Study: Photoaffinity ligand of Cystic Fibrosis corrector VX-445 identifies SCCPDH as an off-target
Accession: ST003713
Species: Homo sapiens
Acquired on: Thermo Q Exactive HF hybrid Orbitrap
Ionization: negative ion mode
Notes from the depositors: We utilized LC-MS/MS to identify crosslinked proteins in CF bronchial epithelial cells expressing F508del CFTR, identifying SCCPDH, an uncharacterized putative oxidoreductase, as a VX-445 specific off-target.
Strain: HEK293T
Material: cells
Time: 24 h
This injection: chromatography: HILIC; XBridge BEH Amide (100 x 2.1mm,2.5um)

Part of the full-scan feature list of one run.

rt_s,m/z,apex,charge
194,89.024,4.8e6,-
196,112.985,3.2e5,-
197,89.024,4.2e6,-
198,89.024,4.7e6,-
200,89.024,3.9e6,-
200,89.024,3.8e6,-
200,89.025,3.9e6,-
201,89.024,3.8e6,-
201,87.009,6.1e5,-
204,89.024,3.3e6,-
210,89.024,2.8e6,-
213,89.024,2.6e6,-
220,89.024,2.1e6,-
222,89.024,2.1e6,-
226,89.024,2.0e6,-
227,89.024,2.0e6,-
230,89.024,2.4e6,-
234,89.024,3.3e6,-
235,112.985,6.6e5,-
235,89.024,3.5e6,-
238,89.025,3.5e6,-
240,89.024,3.6e6,-
240,132.867,3.1e5,-
240,112.985,7.3e5,-
241,146.045,5.4e5,1
244,89.024,2.7e6,-
247,89.024,1.7e6,-
248,89.024,1.5e6,-
250,89.024,1.2e6,-
252,89.024,1.1e6,-
252,543.131,3.6e5,-
254,112.985,2.9e5,-
254,89.024,1.1e6,-
255,162.838,5.4e5,-
255,164.835,2.8e5,-
256,195.810,4.4e6,-
256,160.841,1.5e6,-
256,162.838,1.4e6,-
256,89.024,9.5e5,-
256,201.801,5.1e5,-
257,205.839,3.4e5,-
257,160.841,2.9e6,-
258,195.811,8.5e6,-
258,207.836,4.7e5,-
258,205.839,5.2e5,-
258,193.815,4.4e5,-
258,125.872,3.8e5,-
259,89.024,8.4e5,-
259,271.062,4.7e6,1
259,307.038,1.8e6,1
259,92.928,5.1e5,-
260,158.846,2.7e5,-
260,146.045,4.4e5,-
260,94.925,3.3e5,-
260,89.024,8.1e5,-
261,132.867,2.6e5,-
261,146.045,8.0e5,1
262,201.802,1.0e6,-
262,193.815,4.8e5,-
262,158.846,3.8e5,-
262,307.112,3.6e5,-
262,134.894,3.0e5,-
262,190.072,3.2e6,1
262,160.841,6.2e6,-
262,162.838,5.9e6,-
263,132.867,3.0e5,-
263,146.045,8.5e5,-
264,89.024,7.2e5,-
265,164.835,1.8e6,-
265,158.846,3.7e5,-
265,132.867,3.0e5,-
265,161.842,3.4e5,1
266,153.868,2.8e5,-
266,158.846,4.0e5,-
266,259.816,9.8e5,-
267,164.839,1.2e6,-
267,134.894,3.3e5,-
267,219.845,2.5e5,-
267,257.819,2.9e6,-
267,255.822,2.9e6,-
267,89.024,7.1e5,-
267,94.925,3.8e5,-
267,161.842,3.6e5,-
267,96.969,2.9e5,-
268,164.836,1.4e6,-
268,198.808,2.6e5,-
268,195.811,8.9e6,-
269,164.839,1.2e6,-
269,162.841,1.3e6,-
269,193.815,5.9e5,-
269,166.836,3.4e5,-
269,197.807,1.2e7,1
269,201.802,1.2e6,-
269,166.834,4.9e5,-
270,161.842,3.3e5,-
270,89.024,7.9e5,-
270,92.928,6.9e5,-
271,94.925,4.6e5,-
271,125.872,3.6e5,-
271,205.839,4.9e5,1
271,195.811,9.1e6,-
273,89.024,8.2e5,-
275,89.024,8.2e5,-
275,162.838,1.3e6,-
275,160.841,1.3e6,-
276,112.985,3.1e5,-
277,132.867,2.6e5,-
278,89.024,7.4e5,-
279,188.056,1.2e6,-
280,188.056,1.6e6,-
283,172.121,4.8e5,-
286,89.024,8.1e5,-
289,206.101,1.4e6,1
290,164.071,1.1e6,1
291,231.931,3.5e5,1
291,172.121,5.2e6,1
291,171.115,3.4e5,1
293,240.109,2.7e5,1
297,218.067,4.0e5,1
298,130.087,2.9e5,1
298,174.040,8.8e6,1
299,130.087,2.7e5,-
299,88.040,2.7e5,1
300,174.040,1.0e7,1
300,175.043,6.8e5,1
300,130.050,5.9e5,1
300,88.040,2.6e5,-
303,128.035,3.0e5,-
305,128.035,1.2e6,-
306,128.035,2.7e6,-
306,89.024,6.4e5,-
307,128.035,2.8e6,1
309,89.024,6.1e5,-
314,89.024,6.8e5,-
314,112.985,4.5e5,-
314,130.087,4.0e5,1
315,146.045,1.0e6,-
316,146.045,1.3e6,1
317,89.024,6.7e5,-
317,128.959,5.8e5,-
319,128.959,2.0e6,-
319,89.024,5.1e5,-
319,130.957,2.9e5,-
321,128.959,7.4e6,1
322,130.957,1.0e6,-
323,129.962,3.3e5,-
324,130.957,1.4e6,1
324,296.882,2.6e6,1
324,380.844,2.3e6,1
324,464.805,1.5e6,1
324,212.921,1.0e6,1
324,716.691,4.8e5,1
324,800.653,4.2e5,1
324,548.767,1.1e6,1
324,632.729,6.1e5,1
324,128.959,1.7e7,1
325,884.614,3.0e5,1
326,128.959,1.3e7,1
326,129.962,2.8e5,-
335,89.024,6.5e5,-
336,100.933,9.8e5,-
336,152.119,6.5e5,-
336,115.920,3.5e5,-
336,144.923,3.2e5,-
336,116.928,4.5e5,-
337,231.062,7.4e5,-
337,152.119,8.4e5,1
337,215.159,2.4e6,1
338,303.083,8.3e5,1
338,261.073,7.4e5,1
338,320.062,1.2e6,1
338,302.052,3.3e5,1
339,106.040,3.0e5,-
339,112.985,5.2e5,-
341,112.985,5.5e5,-
343,89.024,5.5e5,-
344,112.985,5.4e5,-
347,89.024,5.5e5,-
348,112.985,5.1e5,-
350,89.024,5.7e5,-
351,89.024,5.7e5,-
354,89.024,5.7e5,-
355,180.066,5.6e5,1
356,112.985,7.4e5,-
358,112.985,1.4e6,-
359,112.985,3.1e6,-
360,112.985,5.7e6,1
361,124.007,5.0e5,-
362,112.985,7.7e6,1
363,180.972,5.3e5,-
363,112.985,9.1e6,-
364,112.985,1.0e7,-
365,124.006,9.5e5,-
365,248.960,1.0e6,-
365,180.972,8.0e5,-
365,113.988,2.7e5,-
366,792.862,3.5e5,-
367,656.886,5.1e5,-
367,180.972,1.0e6,-
367,520.910,7.1e5,-
367,316.948,1.3e6,1
367,248.960,1.3e6,1
367,452.923,9.8e5,1
368,112.985,1.3e7,1
368,384.935,9.9e5,1
368,588.898,6.0e5,1
368,724.874,4.4e5,-
369,112.985,1.2e7,1
370,124.007,1.2e6,-
371,181.071,4.4e5,-
371,124.007,1.2e6,1
372,100.933,2.7e5,-
373,181.071,1.3e6,-
373,100.933,1.7e6,-
373,115.920,5.6e5,-
375,181.071,1.9e6,-
375,89.024,5.6e5,-
377,89.024,5.4e5,-
377,112.985,7.1e5,-
379,89.024,5.2e5,-
379,100.933,5.0e5,-
380,89.024,5.2e5,-
380,116.928,3.4e5,-
381,100.933,5.7e5,-
381,112.985,5.6e5,-
382,115.920,2.6e5,-
383,100.933,5.8e5,-
383,112.985,5.1e5,-
384,112.985,5.0e5,-
387,112.985,6.7e5,-
388,89.024,4.9e5,-
388,112.985,5.4e5,-
388,89.024,4.9e5,-
390,100.933,5.1e5,-
391,116.928,3.6e5,-
392,112.985,4.9e5,-
392,89.024,4.8e5,-
394,100.933,5.9e5,-
394,115.920,3.1e5,-
396,112.985,4.7e5,-
396,115.920,3.3e5,-
398,100.933,5.9e5,-
398,100.933,6.5e5,-
398,112.985,4.6e5,-
398,115.920,3.2e5,-
401,144.923,2.6e5,-
402,112.985,4.6e5,-
402,100.933,6.2e5,-
402,116.928,3.3e5,-
404,112.985,4.7e5,-
407,100.933,4.7e5,-
409,116.928,3.4e5,-
410,112.985,4.4e5,-
413,88.040,5.0e5,-
413,130.061,5.4e5,-
414,88.040,1.4e6,-
414,100.933,4.8e5,-
415,130.061,1.1e6,-
415,283.114,2.9e5,-
416,88.040,2.5e6,-
416,88.040,2.6e6,-
417,88.040,3.2e6,-
417,130.061,2.3e6,-
418,88.040,3.5e6,-
419,88.040,3.9e6,1
419,130.061,2.5e6,1
419,108.012,2.6e5,-
420,110.984,2.9e5,-
420,116.928,4.7e5,-
420,88.040,3.8e6,-
420,78.959,3.5e5,-
422,78.959,6.6e5,-
422,237.091,1.9e6,1
422,116.928,6.7e5,-
422,231.931,6.5e5,-
422,89.024,4.3e5,-
423,110.984,1.0e6,1
423,237.091,2.1e6,1
423,78.959,7.8e5,-
423,231.931,6.9e5,1
423,130.050,2.6e5,1
424,110.984,1.1e6,-
424,78.959,8.2e5,-
424,112.985,3.1e5,-
424,320.062,2.7e5,1
431,100.933,3.6e5,-
431,112.985,3.3e5,-
434,118.050,4.7e5,-
436,118.050,1.5e6,-
437,118.050,3.2e6,-
438,118.050,7.0e6,-
439,118.050,7.4e6,1
439,258.979,4.7e5,1
439,259.091,8.1e5,1
439,74.025,5.3e5,-
440,118.050,7.0e6,1
440,116.928,7.4e5,-
440,100.933,4.0e5,-
440,133.013,2.5e5,-
441,133.013,2.5e5,-
443,160.061,4.1e5,1
443,116.928,6.7e5,-
443,89.024,4.0e5,-
444,118.050,3.2e6,-
444,133.013,2.7e5,-
446,116.928,7.6e5,-
446,231.931,4.0e5,-
446,112.985,3.7e5,-
447,118.050,8.8e5,-
447,116.928,6.5e5,-
449,320.062,7.0e5,-
461,112.985,3.1e5,-
463,145.061,5.5e5,-
465,128.035,2.6e5,-
465,146.045,1.3e6,-
466,116.928,4.3e5,-
466,145.061,2.5e6,1
466,128.035,9.1e5,-
466,146.045,8.9e6,1
466,102.056,1.4e6,-
467,116.928,3.7e5,-
467,133.013,3.6e5,1
467,146.045,1.6e7,1
468,100.933,2.7e5,-
469,315.081,6.1e5,1
469,89.024,3.7e5,-
469,337.063,2.6e5,-
469,146.045,1.7e7,1
469,128.035,2.5e6,1
469,102.056,2.1e6,-
470,133.013,3.9e5,-
470,133.013,4.1e5,-
470,245.971,3.3e5,1
470,116.928,3.0e5,-
470,128.034,2.3e6,-
470,102.056,1.9e6,-
471,104.035,4.2e5,-
471,89.024,3.7e5,-
472,104.035,4.2e5,-
472,100.933,2.7e5,-
472,133.014,3.5e5,-
472,245.043,1.6e6,1
473,116.928,3.4e5,-
473,128.035,1.2e6,-
474,133.014,3.1e5,-
475,89.024,3.5e5,-
478,302.101,6.8e5,1
479,112.985,3.0e5,-
479,100.933,2.6e5,-
482,112.985,2.9e5,-
489,116.928,2.9e5,-
492,171.006,1.0e6,-
493,214.048,8.5e5,-
493,478.090,4.6e5,1
495,89.024,3.5e5,-
496,225.061,1.9e6,-
496,613.161,8.6e5,-
496,89.024,3.5e5,-
497,133.013,4.3e5,-
497,406.002,2.6e5,1
497,179.055,1.9e6,-
497,308.072,7.4e5,1
497,231.931,2.7e5,-
498,306.077,1.7e7,1
498,89.024,3.5e5,-
498,214.048,2.6e5,-
499,171.006,1.2e6,1
499,203.067,7.6e5,1
499,133.013,6.2e5,-
499,328.059,4.7e5,1
499,320.062,3.6e5,1
499,225.061,9.6e6,1
499,393.072,8.0e5,1
499,226.065,7.7e5,1
499,161.045,2.9e5,-
500,179.056,3.2e6,1
500,653.141,2.8e5,1
500,146.045,3.3e5,1
500,203.067,7.7e5,-
500,116.928,9.6e5,-
501,346.056,3.9e6,1
501,112.985,3.0e5,-
501,146.045,2.9e5,-
502,215.033,5.8e5,1
502,112.985,3.0e5,-
504,132.029,5.7e5,-
506,132.029,7.0e5,-
506,323.029,8.2e5,1
506,168.042,3.4e5,-
506,116.928,2.7e5,-
507,132.029,7.3e5,-
507,133.013,3.5e5,-
507,112.985,2.8e5,-
508,132.029,6.6e5,1
509,168.042,4.3e5,-
509,228.064,5.7e5,-
511,96.970,5.9e5,-
511,189.051,3.3e5,1
511,133.013,3.7e5,-
511,78.959,4.4e5,-
